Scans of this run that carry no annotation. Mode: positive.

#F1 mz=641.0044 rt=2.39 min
622.045[296] 603.022[169] 602.015[1000] 572.903[137] 552.964[177] 341.199[215] 339.189[146] 323.180[217] 90.945[144]

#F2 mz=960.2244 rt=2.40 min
805.690[30] 737.173[32] 645.013[101] 644.011[1000] 622.016[36] 540.932[30] 494.808[30] 357.188[44] 343.209[44] 341.200[344] 340.187[157] 339.184[612]

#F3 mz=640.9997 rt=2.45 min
622.031[460] 602.017[1000] 519.491[136] 504.945[177]

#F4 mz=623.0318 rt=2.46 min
623.032[1000] 558.014[255] 541.007[87] 540.004[814] 478.985[35] 477.985[304] 475.990[186] 457.979[49] 455.982[141] 415.965[116] 413.971[122] 395.960[36] 393.964[171] 373.957[36] 351.952[64] 333.938[35] 331.944[88] 291.927[38] 290.915[43] 289.931[60]

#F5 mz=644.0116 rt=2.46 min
644.011[1000] 622.028[96] 603.029[71] 602.022[215] 540.005[52] 478.001[45] 414.850[50]

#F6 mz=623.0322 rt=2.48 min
623.031[1000] 558.015[305] 541.006[98] 540.004[834] 477.985[308] 475.990[195] 457.982[50] 455.982[148] 415.967[101] 413.970[125] 393.963[177] 373.957[40] 351.950[51] 331.944[93] 289.932[56] 287.935[38] 269.924[40]

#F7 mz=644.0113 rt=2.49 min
644.012[1000] 622.025[89] 602.023[137] 540.027[51] 524.923[45] 517.998[52] 488.808[42] 331.268[56]

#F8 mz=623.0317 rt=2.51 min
623.032[1000] 559.020[35] 558.015[279] 541.007[105] 540.004[859] 478.981[42] 477.985[346] 475.990[185] 457.979[46] 455.983[165] 415.966[115] 413.971[114] 395.959[43] 393.964[196] 353.950[38] 351.952[79] 333.940[36] 331.943[90] 289.931[53] 287.934[36] 269.924[39]

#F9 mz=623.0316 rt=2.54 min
623.031[1000] 559.022[35] 558.015[266] 541.006[95] 540.004[887] 478.984[35] 477.986[336] 475.988[186] 457.977[56] 455.983[164] 415.967[126] 413.971[134] 395.960[36] 393.963[180] 373.957[38] 353.946[43] 351.951[69] 331.944[93] 289.929[52] 269.923[39]

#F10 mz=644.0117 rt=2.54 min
644.012[1000] 622.025[81] 602.020[305] 325.204[61] 304.918[52] 266.918[46]

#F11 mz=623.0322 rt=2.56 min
623.032[1000] 558.015[287] 541.007[99] 540.004[860] 478.985[37] 477.985[324] 475.990[190] 457.978[47] 455.982[179] 415.967[123] 413.971[103] 395.959[38] 393.963[190] 373.956[40] 353.949[44] 351.950[69] 331.944[97] 291.928[39] 289.931[59]

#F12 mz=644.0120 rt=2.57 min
644.008[1000] 622.026[73] 602.020[344] 583.027[58] 582.033[47] 516.466[46] 500.886[50] 464.959[43] 350.845[44] 341.200[46] 325.199[61] 232.914[44]

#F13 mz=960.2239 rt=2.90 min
645.011[97] 644.010[1000] 622.031[57] 602.710[60] 342.194[49] 341.200[396] 340.189[104] 339.183[513] 337.159[45]

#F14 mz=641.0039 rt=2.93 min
622.018[198] 603.014[201] 602.021[1000] 326.202[193] 325.204[182]

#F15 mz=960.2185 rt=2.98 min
779.749[37] 645.012[120] 644.010[1000] 622.028[39] 432.861[42] 357.194[162] 345.231[57] 345.183[54] 342.199[56] 341.199[273] 340.188[86] 339.183[665]

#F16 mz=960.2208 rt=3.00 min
645.006[127] 644.012[1000] 357.192[42] 342.198[52] 341.198[390] 340.189[74] 339.184[476] 226.935[72] 158.940[63]

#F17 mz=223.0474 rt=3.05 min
210.994[156] 209.996[292] 208.993[1000] 208.013[118] 207.015[451] 190.982[609] 189.004[66] 176.963[90] 169.012[59] 160.942[66] 91.029[68] 84.931[179] 73.015[92]

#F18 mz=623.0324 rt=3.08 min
623.032[1000] 558.015[256] 541.007[92] 540.004[792] 477.985[315] 475.990[194] 457.978[39] 455.983[165] 415.967[95] 413.970[103] 395.959[34] 393.964[181] 373.957[42] 351.952[82] 331.944[98] 289.931[62] 287.935[36] 269.924[34]

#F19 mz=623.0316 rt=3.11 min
623.032[1000] 558.016[264] 541.008[97] 540.004[798] 478.983[39] 477.985[309] 475.991[182] 457.979[61] 455.983[145] 415.966[112] 413.970[110] 393.963[186] 353.947[49] 351.950[69] 331.944[97] 289.931[59]

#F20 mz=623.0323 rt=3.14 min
623.032[1000] 558.015[276] 541.006[95] 540.004[869] 478.982[38] 477.986[338] 475.989[191] 457.977[61] 455.982[171] 415.967[133] 413.971[119] 395.958[44] 393.964[201] 373.956[39] 353.946[45] 351.952[71] 349.956[34] 331.943[94] 291.927[40] 290.916[47] 289.932[64] 269.923[45]

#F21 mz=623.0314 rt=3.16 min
623.032[1000] 558.015[294] 541.006[86] 540.004[825] 477.985[340] 475.989[191] 457.980[47] 455.981[162] 415.966[116] 413.970[132] 395.959[38] 393.964[193] 373.956[44] 353.947[36] 351.952[74] 333.940[37] 331.944[88] 311.937[36] 291.927[37] 290.915[40] 289.931[57] 269.923[39]

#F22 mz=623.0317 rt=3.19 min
623.032[1000] 558.014[258] 541.006[107] 540.004[839] 478.982[36] 477.985[307] 475.991[179] 457.978[50] 455.982[144] 415.966[106] 413.971[111] 393.963[159] 373.956[36] 351.950[69] 331.944[109] 289.931[53] 269.924[36]

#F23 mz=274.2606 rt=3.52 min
274.261[1000] 256.249[86] 230.947[44] 230.232[43] 229.979[48] 210.933[49] 194.929[52] 188.950[49] 182.938[47] 152.923[56] 98.953[50] 88.046[45] 84.931[104]

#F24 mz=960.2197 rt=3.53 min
645.016[239] 644.011[1000] 643.940[47] 357.196[146] 343.218[89] 342.201[125] 341.202[264] 340.188[258] 339.184[659] 226.933[92]

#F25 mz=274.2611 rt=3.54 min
274.260[1000] 257.249[23] 256.249[165] 229.974[39] 220.211[21] 212.929[30] 200.899[24] 176.918[57] 162.893[20] 160.901[32] 158.906[52] 136.952[23] 135.989[24] 132.906[20] 106.058[45] 102.064[73] 99.959[64] 88.046[105] 84.929[41] 70.033[47]

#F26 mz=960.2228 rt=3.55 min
646.021[62] 645.008[124] 644.011[1000] 622.042[40] 514.368[45] 357.196[104] 342.200[107] 341.203[130] 340.184[142] 339.183[466] 226.935[47] 158.941[38]

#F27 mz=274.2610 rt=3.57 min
274.260[1000] 257.249[19] 256.250[178] 230.232[32] 229.975[16] 226.942[18] 212.219[23] 210.934[18] 192.922[21] 176.918[16] 170.935[24] 140.894[20] 117.971[17] 106.058[89] 102.063[36] 99.959[31] 88.046[78] 84.928[44] 70.033[51]

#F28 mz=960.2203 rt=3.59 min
645.016[132] 644.014[1000] 622.025[92] 558.443[54] 357.198[147] 343.214[76] 341.200[330] 340.190[87] 339.182[392] 158.942[54]

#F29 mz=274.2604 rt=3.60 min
274.261[1000] 257.255[24] 256.249[182] 232.912[24] 230.232[54] 192.922[26] 160.903[22] 158.910[27] 152.926[36] 134.900[24] 117.971[24] 106.059[123] 102.063[88] 99.957[79] 88.046[79] 84.930[79]

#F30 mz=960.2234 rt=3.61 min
659.682[50] 645.019[281] 644.012[1000] 358.201[62] 357.194[131] 342.200[112] 341.197[317] 340.193[110] 339.181[680]

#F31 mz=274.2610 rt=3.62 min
274.261[1000] 257.251[23] 256.248[141] 254.195[18] 228.943[20] 212.936[17] 194.916[20] 188.946[17] 186.902[27] 158.905[65] 152.925[26] 150.872[20] 131.058[17] 106.059[74] 98.961[33] 97.962[28] 88.045[64] 84.931[35] 70.032[19]

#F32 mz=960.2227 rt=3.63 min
645.021[156] 644.014[1000] 622.045[56] 470.838[56] 429.083[65] 357.197[81] 343.219[90] 342.188[76] 341.200[298] 340.187[93] 339.185[315] 90.949[50] 82.994[56]

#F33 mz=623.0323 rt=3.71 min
623.032[1000] 558.016[247] 541.007[92] 540.003[788] 477.985[284] 475.990[180] 457.979[54] 455.983[150] 415.967[113] 413.969[112] 393.963[172] 351.951[68] 331.944[98] 289.931[47]

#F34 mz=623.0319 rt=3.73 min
623.031[1000] 558.015[298] 541.008[96] 540.003[883] 478.985[40] 477.985[322] 475.989[201] 457.978[49] 455.983[158] 415.966[130] 413.970[128] 393.963[182] 353.947[37] 351.950[63] 333.939[37] 331.943[98] 329.948[41] 290.916[37] 289.931[56]

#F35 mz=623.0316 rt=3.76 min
623.032[1000] 559.019[40] 558.015[290] 541.005[101] 540.004[882] 477.985[361] 475.989[184] 457.977[48] 455.982[174] 415.966[115] 413.970[127] 393.963[197] 373.956[39] 353.947[37] 351.951[59] 331.943[110] 329.949[39] 290.915[45] 289.931[60] 287.935[38] 269.922[37]

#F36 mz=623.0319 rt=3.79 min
623.032[1000] 559.015[41] 558.015[271] 541.006[90] 540.004[843] 477.985[321] 475.989[171] 457.979[67] 455.982[161] 415.965[111] 413.970[118] 395.961[37] 393.963[184] 373.956[38] 353.946[39] 351.950[62] 333.942[37] 331.943[97] 289.931[51] 269.923[39]

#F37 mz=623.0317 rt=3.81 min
623.032[1000] 559.018[38] 558.015[291] 541.005[90] 540.004[862] 477.986[301] 475.990[192] 457.979[45] 455.982[148] 415.966[120] 413.970[124] 395.959[38] 393.962[172] 353.949[42] 351.951[72] 331.943[88] 290.916[43] 289.931[66]

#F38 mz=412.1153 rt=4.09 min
412.112[161] 379.132[76] 378.134[610] 377.139[181] 376.136[1000] 352.145[23] 300.123[82] 253.144[60] 252.143[26] 223.009[21] 218.073[39] 200.063[48] 189.030[36] 187.034[144] 184.075[22] 161.118[31] 159.038[29] 156.081[22] 151.055[66] 147.015[33] 145.021[66] 142.065[44] 125.068[22] 123.055[23] 111.019[48]

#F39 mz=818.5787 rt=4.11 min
705.988[32] 568.432[64] 567.428[291] 566.426[683] 455.339[42] 454.344[141] 453.339[613] 341.252[119] 340.250[527] 256.159[34] 255.156[419] 228.165[80] 227.160[355] 197.119[63] 196.115[274] 143.067[145] 142.916[33] 142.063[1000] 114.064[227]

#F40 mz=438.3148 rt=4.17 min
361.279[345] 360.280[724] 318.234[476] 303.109[177] 302.207[220] 301.201[262] 241.179[235] 207.107[202] 199.096[181] 181.097[164] 171.100[189] 163.094[162] 161.076[441] 152.038[170] 147.059[534] 145.077[218] 137.037[1000] 135.092[343] 133.078[227] 131.060[378] 129.043[214] 127.049[410] 119.060[428] 109.037[383] 107.057[299] 93.043[256] 91.023[212] 81.035[164]

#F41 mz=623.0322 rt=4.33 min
623.031[1000] 558.016[275] 541.006[95] 540.005[853] 478.983[46] 477.986[338] 475.991[214] 457.978[58] 455.983[156] 415.966[132] 413.970[125] 395.959[46] 393.963[192] 351.951[70] 333.939[35] 331.944[97] 329.950[35] 289.931[59] 269.923[35]

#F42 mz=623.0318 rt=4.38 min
623.032[1000] 558.014[242] 541.008[86] 540.004[810] 478.982[36] 477.985[291] 475.990[185] 457.978[50] 455.982[169] 415.967[98] 413.971[107] 393.963[205] 353.949[39] 351.950[65] 333.939[36] 331.943[93] 289.931[57] 269.922[36]

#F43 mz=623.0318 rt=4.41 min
623.031[1000] 558.014[289] 541.005[88] 540.004[835] 478.984[37] 477.985[333] 475.989[193] 457.977[52] 455.982[159] 415.965[105] 413.970[114] 395.957[36] 393.963[177] 353.946[47] 351.951[74] 331.944[90] 289.930[53]

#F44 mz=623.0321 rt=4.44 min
623.032[1000] 558.014[275] 541.006[111] 540.004[786] 478.984[44] 477.986[347] 475.989[194] 457.977[43] 455.983[179] 415.967[124] 413.972[115] 395.961[36] 393.963[207] 373.957[41] 353.948[44] 351.950[65] 333.940[37] 331.943[90] 291.926[41] 289.931[67] 269.924[38]

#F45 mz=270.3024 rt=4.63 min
270.302[1000] 226.045[12] 224.924[8] 212.965[7] 206.913[11] 188.900[13] 187.208[16] 186.202[344] 184.187[38] 177.046[7] 167.070[9] 160.901[14] 158.903[8] 151.956[9] 148.989[8] 136.977[9] 119.062[12] 118.972[7] 115.932[9] 114.890[9] 102.943[9] 102.099[24] 85.071[10]

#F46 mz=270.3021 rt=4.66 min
270.302[1000] 188.896[7] 187.206[32] 186.203[341] 185.194[8] 184.188[30] 160.900[8] 102.100[32] 85.071[14] 84.930[9]

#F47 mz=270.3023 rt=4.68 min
270.302[1000] 187.203[28] 186.202[418] 184.188[35] 102.100[24] 100.085[9]

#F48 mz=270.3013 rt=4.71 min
270.302[1000] 204.946[15] 187.206[37] 186.202[327] 184.186[31] 174.877[19] 160.902[22] 150.916[15] 132.901[17] 109.076[13] 102.100[24] 84.931[17]

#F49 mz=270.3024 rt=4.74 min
270.302[1000] 187.203[48] 186.202[353] 184.186[32] 173.073[26] 158.166[23] 150.916[19] 148.065[17] 132.903[19] 112.964[32] 102.099[17] 84.929[37]

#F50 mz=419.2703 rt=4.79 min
419.271[1000] 378.217[60] 377.219[125] 261.971[59] 162.897[54] 98.960[59] 90.947[51]

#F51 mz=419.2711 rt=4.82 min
419.268[1000] 377.222[232] 323.949[48] 233.087[50] 188.901[60] 149.072[52]

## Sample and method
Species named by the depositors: Rivulariaceae
Instrument: maXis
Method: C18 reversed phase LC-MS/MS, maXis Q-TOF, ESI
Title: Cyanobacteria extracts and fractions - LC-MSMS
